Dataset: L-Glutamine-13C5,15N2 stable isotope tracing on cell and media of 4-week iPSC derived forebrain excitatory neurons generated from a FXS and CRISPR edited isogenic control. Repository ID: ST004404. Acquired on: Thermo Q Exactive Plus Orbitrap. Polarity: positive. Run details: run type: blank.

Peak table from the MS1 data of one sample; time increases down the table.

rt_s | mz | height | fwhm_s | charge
314 | 320.134 | 2.8e5 | 10 | -
314 | 105.068 | 1.9e5 | 11 | -
314 | 199.108 | 1.7e5 | 13 | -
314 | 246.133 | 1.2e5 | 13 | -
316 | 335.106 | 7.9e5 | 11 | -
316 | 234.077 | 5.6e5 | 9 | -
316 | 251.160 | 4.2e5 | 10 | -
316 | 192.065 | 3.0e5 | 7 | -
316 | 158.118 | 2.4e5 | 16 | -
316 | 156.077 | 2.1e5 | 7 | -
316 | 185.092 | 1.6e5 | 16 | -
316 | 365.207 | 1.0e5 | 10 | -
317 | 262.091 | 8.8e5 | 13 | -
317 | 223.119 | 7.7e5 | 18 | -
317 | 302.114 | 6.0e5 | 10 | -
317 | 276.090 | 6.0e5 | 11 | -
317 | 175.087 | 4.9e5 | 10 | -
317 | 370.233 | 2.4e5 | 10 | -
317 | 164.092 | 2.3e5 | 11 | -
317 | 136.022 | 1.9e5 | 26 | -
317 | 143.081 | 1.8e5 | 16 | -
317 | 278.248 | 1.8e5 | 9 | -
317 | 228.123 | 1.2e5 | 9 | -
318 | 92.111 | 7.7e5 | 11 | -
318 | 459.190 | 6.8e5 | 9 | 1
318 | 327.206 | 4.4e5 | 7 | -
318 | 551.213 | 3.2e5 | 6 | -
318 | 263.084 | 2.6e5 | 7 | -
318 | 139.018 | 2.1e5 | 21 | -
318 | 236.124 | 2.1e5 | 4 | -
318 | 195.123 | 2.0e5 | 6 | -
318 | 145.134 | 1.8e5 | 9 | -
318 | 687.214 | 1.3e5 | 11 | -
320 | 124.087 | 9.4e5 | 18 | -
320 | 739.282 | 6.3e5 | 4 | -
320 | 515.161 | 6.2e5 | 10 | -
320 | 501.182 | 3.9e5 | 6 | -
321 | 132.086 | 4.7e5 | 14 | -
323 | 342.169 | 4.2e5 | 6 | -
324 | 975.382 | 9.6e5 | 17 | -
